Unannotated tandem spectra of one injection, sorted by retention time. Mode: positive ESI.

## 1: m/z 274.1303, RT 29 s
# top [50-100%]
121.065
# mid [4-15%]
103.053, 122.068, 130.090, 137.048, 138.093, 160.068, 234.065

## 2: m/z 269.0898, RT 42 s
# top [50-100%]
137.046
# high [15-50%]
164.997, 183.007, 198.979, 201.019
# mid [4-15%]
84.960, 110.032, 121.064, 136.063, 138.045, 144.972, 200.995, 211.001, 212.958, 216.993, 219.026, 229.011, 247.021
# low [0-4%]
93.071

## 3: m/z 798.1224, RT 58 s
# top [50-100%]
160.076, 177.101
# mid [4-15%]
132.082, 159.091, 161.079, 178.107, 622.031, 623.033
# low [0-4%]
162.083

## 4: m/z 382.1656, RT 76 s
# top [50-100%]
184.028, 202.039
# high [15-50%]
220.049, 283.096
# mid [4-15%]
84.960, 138.022, 156.033, 174.043, 185.031, 203.045
# low [0-4%]
301.103

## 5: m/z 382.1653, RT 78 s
# top [50-100%]
184.028, 202.039
# high [15-50%]
220.048
# mid [4-15%]
84.960, 138.022, 156.034, 185.033, 203.041, 204.041, 283.097
# low [0-4%]
174.043, 301.104

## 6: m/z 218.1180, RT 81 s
# top [50-100%]
122.058
# high [15-50%]
128.054, 137.060, 138.023, 156.033, 172.006, 174.042
# mid [4-15%]
84.959, 100.075, 118.942, 119.049, 130.064, 132.048, 144.039, 146.065, 156.012, 158.064
# low [0-4%]
123.062, 136.955, 157.075, 178.090, 192.058

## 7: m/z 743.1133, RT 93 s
# top [50-100%]
622.029
# high [15-50%]
105.070, 122.096, 623.031, 644.009
# mid [4-15%]
122.057

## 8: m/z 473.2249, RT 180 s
# top [50-100%]
195.076, 223.071
# mid [4-15%]
116.071, 196.079, 213.087, 224.075, 294.145, 322.140
# low [0-4%]
161.071, 232.144

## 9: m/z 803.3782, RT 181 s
# top [50-100%]
187.107, 385.208, 803.378
# high [15-50%]
419.179, 617.275
# mid [4-15%]
171.114, 188.111, 189.087, 199.108, 231.098, 288.156, 298.142, 300.120, 318.128, 367.198, 386.212, 401.169, 420.180, 486.258, 599.268, 618.280, 785.366

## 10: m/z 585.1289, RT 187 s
# top [50-100%]
221.012, 239.022, 257.033, 403.069
# high [15-50%]
404.073, 421.081
# mid [4-15%]
116.068, 120.078, 128.071, 129.101, 173.093, 185.091, 203.000, 215.134, 222.014, 230.020, 240.024, 258.036, 274.137, 275.041, 422.082, 558.013

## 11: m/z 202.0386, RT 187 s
# top [50-100%]
123.044
# high [15-50%]
160.991, 179.001, 197.014
# mid [4-15%]
105.033, 113.964, 176.011

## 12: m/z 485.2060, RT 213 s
# top [50-100%]
195.076, 223.072
# high [15-50%]
116.072, 224.075
# mid [4-15%]
86.097, 122.061, 129.103, 196.080, 294.144, 322.141
# low [0-4%]
72.081, 183.147, 225.075, 232.145

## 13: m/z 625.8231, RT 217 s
# top [50-100%]
622.029, 623.033
# high [15-50%]
624.033
# mid [4-15%]
477.986, 540.004, 541.010
# low [0-4%]
413.977, 478.990

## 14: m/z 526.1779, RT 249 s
# top [50-100%]
485.151, 503.161
# high [15-50%]
486.156, 504.165
# mid [4-15%]
369.175, 387.184, 405.196, 423.207, 467.138, 487.156, 505.165
# low [0-4%]
214.953, 388.190, 521.171

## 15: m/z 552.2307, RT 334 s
# top [50-100%]
395.227, 413.237, 493.195, 511.204, 529.213
# high [15-50%]
396.230, 414.239, 431.248, 494.197, 512.207, 530.219, 547.226
# mid [4-15%]
357.279, 358.286, 415.241, 432.252, 449.258, 495.198, 513.204, 531.216, 548.228
# low [0-4%]
201.162

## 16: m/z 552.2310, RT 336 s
# top [50-100%]
395.225, 413.237, 493.193, 511.203, 529.213
# high [15-50%]
180.102, 329.116, 347.128, 396.229, 414.240, 431.246, 494.194, 512.207, 530.217, 547.226
# mid [4-15%]
303.171, 357.280, 365.143, 427.087, 432.250, 445.095, 449.260

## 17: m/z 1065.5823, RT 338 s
# top [50-100%]
303.170
# high [15-50%]
180.102, 304.173, 468.253, 593.330
# mid [4-15%]
469.254, 594.336
# low [0-4%]
615.294

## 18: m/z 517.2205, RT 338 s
# top [50-100%]
142.938
# high [15-50%]
180.101, 347.126, 514.360
# mid [4-15%]
126.021, 365.134, 397.271, 411.227, 429.236, 432.254, 467.260, 515.362

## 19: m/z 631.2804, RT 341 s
# top [50-100%]
347.128, 365.138, 631.280
# high [15-50%]
180.101, 329.118, 348.132, 452.187, 506.195, 508.210
# mid [4-15%]
303.168, 330.120, 341.119, 359.128, 366.142, 377.141, 400.130, 401.140, 453.189, 507.195, 509.216
# low [0-4%]
360.127, 383.132

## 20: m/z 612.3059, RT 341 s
# top [50-100%]
313.152
# high [15-50%]
180.102, 202.084, 325.154
# mid [4-15%]
146.056, 281.161, 303.170, 314.154, 326.153, 329.120, 347.130, 365.138, 490.232
# low [0-4%]
190.083, 203.088, 304.174, 367.164, 508.208

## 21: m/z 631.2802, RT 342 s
# top [50-100%]
258.024, 329.118, 347.129, 365.140, 631.281
# high [15-50%]
212.019, 330.123, 359.130, 366.139, 377.137, 452.188, 508.212, 509.212
# mid [4-15%]
169.012, 185.005, 348.136, 359.079, 382.125, 383.128, 401.139, 506.199, 629.406

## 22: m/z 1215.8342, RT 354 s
# top [50-100%]
823.540, 824.544
# mid [4-15%]
805.530, 825.547, 841.554, 1215.834
# low [0-4%]
806.537, 826.548, 842.558

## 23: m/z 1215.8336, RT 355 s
# top [50-100%]
823.539, 824.544
# high [15-50%]
825.546

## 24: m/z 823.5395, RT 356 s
# top [50-100%]
823.539
# high [15-50%]
431.244, 821.525
# mid [4-15%]
413.237, 429.238, 432.251, 449.260, 465.251, 467.269, 805.531, 806.527
# low [0-4%]
357.276, 395.229, 414.237, 430.234, 437.266, 447.250, 450.261, 466.256, 609.385, 787.526, 807.540

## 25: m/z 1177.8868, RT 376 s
# top [50-100%]
357.280
# high [15-50%]
358.283, 375.290, 785.593
# mid [4-15%]
339.269, 359.286, 376.293, 767.582, 786.596
# low [0-4%]
393.300, 787.600

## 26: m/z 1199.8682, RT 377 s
# top [50-100%]
415.283
# high [15-50%]
416.286, 807.575
# mid [4-15%]
417.290, 433.293, 808.579
# low [0-4%]
434.297

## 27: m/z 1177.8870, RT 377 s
# top [50-100%]
357.280
# high [15-50%]
358.283, 375.290, 785.593
# mid [4-15%]
339.269, 359.286, 376.293, 767.583, 786.596
# low [0-4%]
393.300, 787.600

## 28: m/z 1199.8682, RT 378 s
# top [50-100%]
415.283
# high [15-50%]
416.286, 807.575
# mid [4-15%]
413.267, 417.289, 433.293, 808.578
# low [0-4%]
434.297

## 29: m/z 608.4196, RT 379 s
# top [50-100%]
357.279
# high [15-50%]
358.282, 429.231, 431.246, 447.243, 449.258
# mid [4-15%]
195.137, 215.179, 247.171, 261.185, 339.269, 355.263, 402.262, 410.257, 411.264, 413.236, 430.233, 432.253, 448.243, 450.258, 465.254, 467.268

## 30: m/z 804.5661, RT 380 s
# top [50-100%]
413.267, 415.282
# high [15-50%]
357.278, 414.270, 416.285
# mid [4-15%]
358.282, 433.292

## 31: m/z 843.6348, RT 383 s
# top [50-100%]
397.312, 415.319
# high [15-50%]
357.280, 398.313, 416.324
# mid [4-15%]
287.199, 358.285, 413.307, 417.329
# low [0-4%]
213.164, 379.296, 395.291

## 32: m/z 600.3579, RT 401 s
# top [50-100%]
577.340
# high [15-50%]
559.332, 578.344, 595.353
# mid [4-15%]
560.333, 579.349, 596.358

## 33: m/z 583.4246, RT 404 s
# top [50-100%]
311.190, 329.201
# high [15-50%]
293.178, 330.206, 347.212, 583.424
# mid [4-15%]
294.181, 312.194, 348.214
# low [0-4%]
327.187

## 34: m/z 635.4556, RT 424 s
# top [50-100%]
337.205, 355.216
# high [15-50%]
356.220
# mid [4-15%]
225.077, 243.087, 261.101, 319.190, 335.129, 338.207, 373.224, 635.458
# low [0-4%]
357.218

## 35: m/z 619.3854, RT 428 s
# top [50-100%]
540.006
# high [15-50%]
393.969, 415.974, 455.987, 475.996, 477.990, 558.018
# mid [4-15%]
125.992, 253.196, 281.228, 287.951, 289.948, 331.952, 351.962, 353.958, 395.965, 413.977, 439.319, 457.983, 541.004, 559.023
# low [0-4%]
329.960

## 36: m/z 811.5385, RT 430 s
# top [50-100%]
811.541
# high [15-50%]
399.324
# mid [4-15%]
397.325, 400.332, 433.268, 437.270, 451.270

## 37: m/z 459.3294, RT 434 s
# top [50-100%]
459.330
# high [15-50%]
457.325
# mid [4-15%]
433.261
# low [0-4%]
397.254, 457.275

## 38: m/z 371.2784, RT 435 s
# top [50-100%]
371.277
# mid [4-15%]
113.081, 124.086, 368.427, 369.434

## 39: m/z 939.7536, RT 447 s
# top [50-100%]
639.487
# high [15-50%]
345.237, 357.231, 375.244, 640.491
# mid [4-15%]
339.219, 340.226, 358.235, 376.246, 641.490

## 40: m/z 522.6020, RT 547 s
# top [50-100%]
522.600
# mid [4-15%]
111.082, 184.887, 209.077, 211.095, 387.246, 519.270

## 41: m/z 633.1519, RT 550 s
# top [50-100%]
633.151
# mid [4-15%]
223.063, 355.062, 357.065
# low [0-4%]
123.043, 197.076, 224.063, 225.046, 267.000, 267.998, 283.048, 285.010, 286.010, 299.072, 356.068, 358.066, 361.019, 373.097, 630.390, 631.460

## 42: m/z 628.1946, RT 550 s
# top [50-100%]
223.062, 355.070
# high [15-50%]
225.042, 281.051, 285.011, 286.008, 299.063, 356.072, 357.073
# mid [4-15%]
73.048, 123.040, 207.035, 266.994, 282.055, 297.082, 301.062, 341.020, 342.017, 359.028, 371.096, 429.090, 625.305

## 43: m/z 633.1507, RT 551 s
# top [50-100%]
633.148
# mid [4-15%]
73.048, 224.066, 267.002, 268.997, 287.013, 295.117, 355.070, 357.069, 361.015, 631.497

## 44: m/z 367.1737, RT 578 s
# top [50-100%]
80.948, 184.891
# high [15-50%]
307.155

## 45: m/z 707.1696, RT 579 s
# top [50-100%]
707.167
# low [0-4%]
123.119, 223.059, 224.064, 225.064, 267.005, 284.811, 285.006, 287.000, 299.066, 341.019, 356.067, 357.069, 359.027, 359.067, 360.027, 361.029, 371.104, 431.086, 704.702

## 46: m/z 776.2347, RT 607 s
# top [50-100%]
355.070
# high [15-50%]
223.064, 281.049, 299.063, 341.017, 356.073, 357.070, 359.028, 371.099, 429.090
# mid [4-15%]
149.045, 167.058, 224.064, 225.047, 266.998, 285.010, 300.063, 360.028, 372.106, 373.097, 430.090, 445.126

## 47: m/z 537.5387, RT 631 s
# top [50-100%]
282.280
# high [15-50%]
281.297, 283.283, 299.307, 363.793
# mid [4-15%]
123.040, 123.078, 137.056, 209.072, 237.110, 271.116, 282.243, 318.793, 319.803, 336.800, 364.794, 381.798, 408.784, 426.800, 453.783
# low [0-4%]
311.293, 363.167

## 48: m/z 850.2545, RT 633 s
# top [50-100%]
355.070
# high [15-50%]
223.064, 299.063, 356.070, 357.070, 359.028, 371.101, 429.087
# mid [4-15%]
149.044, 224.062, 239.094, 281.051, 285.011, 286.009, 297.083, 341.018, 361.033, 372.104, 373.100, 430.089, 431.088, 445.116

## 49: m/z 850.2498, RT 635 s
# top [50-100%]
355.071
# high [15-50%]
223.067, 281.052, 285.009, 299.062, 341.018, 356.071, 357.069, 359.029, 371.102, 372.100, 429.091, 445.116
# mid [4-15%]
225.045, 266.997, 297.081, 360.023, 361.034, 373.102, 430.093, 446.118, 503.113

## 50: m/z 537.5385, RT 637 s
# top [50-100%]
282.280
# high [15-50%]
283.283
# mid [4-15%]
95.086, 123.040, 280.867, 281.296, 299.300, 318.789, 336.805, 354.816, 363.789, 381.800, 408.790, 426.795, 444.816, 453.788, 535.275
# low [0-4%]
264.270, 293.137, 335.222, 397.798, 471.789

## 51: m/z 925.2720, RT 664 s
# top [50-100%]
355.069
# high [15-50%]
223.062, 285.011, 299.064, 341.019, 356.070, 357.072, 359.029, 371.102, 429.085, 922.013
# mid [4-15%]
267.999, 281.049, 297.084, 300.063, 360.028, 372.101, 373.106, 430.086, 431.092, 445.124, 923.015

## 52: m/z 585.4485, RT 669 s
# top [50-100%]
585.449
# high [15-50%]
123.042
# mid [4-15%]
80.947, 137.057, 195.100, 209.078, 237.107, 253.066, 263.128, 265.107, 280.266, 323.151, 529.389, 582.359, 583.298, 583.373

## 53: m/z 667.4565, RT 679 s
# top [50-100%]
667.453
# mid [4-15%]
197.080, 237.106, 253.107, 337.162, 665.328, 665.409

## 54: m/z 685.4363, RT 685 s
# top [50-100%]
685.437

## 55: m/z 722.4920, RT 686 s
# top [50-100%]
685.437
# high [15-50%]
686.439
# mid [4-15%]
495.267, 551.329, 607.392, 608.393, 663.454
# low [0-4%]
496.270, 552.334, 664.460

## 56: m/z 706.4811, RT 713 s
# top [50-100%]
706.483
# mid [4-15%]
123.045, 137.060, 158.965, 237.110, 271.112, 283.111, 313.162, 635.807, 641.356, 703.410

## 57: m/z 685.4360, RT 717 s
# top [50-100%]
685.435
# mid [4-15%]
123.042, 158.964, 197.082, 223.093, 255.123, 683.391, 683.440

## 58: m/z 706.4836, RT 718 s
# top [50-100%]
706.482
# mid [4-15%]
123.040, 158.965, 180.074, 197.073, 293.172
# low [0-4%]
391.143

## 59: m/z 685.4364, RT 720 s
# top [50-100%]
685.436
# mid [4-15%]
82.945, 107.966, 123.042, 137.056, 158.963, 179.109, 193.082, 197.082, 237.108, 253.108, 281.135, 283.115, 379.175, 683.379, 683.443, 683.571, 683.621

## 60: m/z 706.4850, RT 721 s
# top [50-100%]
706.479
# mid [4-15%]
80.949, 216.924, 226.955, 295.147, 344.229, 415.196, 521.324

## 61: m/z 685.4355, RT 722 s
# top [50-100%]
685.436
# mid [4-15%]
123.041, 158.961, 191.071, 216.922, 237.106, 294.938, 397.215, 519.257, 683.629

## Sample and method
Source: Acinonyx jubatus
Acquired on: maXis
This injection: health: healthy; method: C18 positive ESI maXis; material: feces; treatment: original diet (Special Beef)
Title: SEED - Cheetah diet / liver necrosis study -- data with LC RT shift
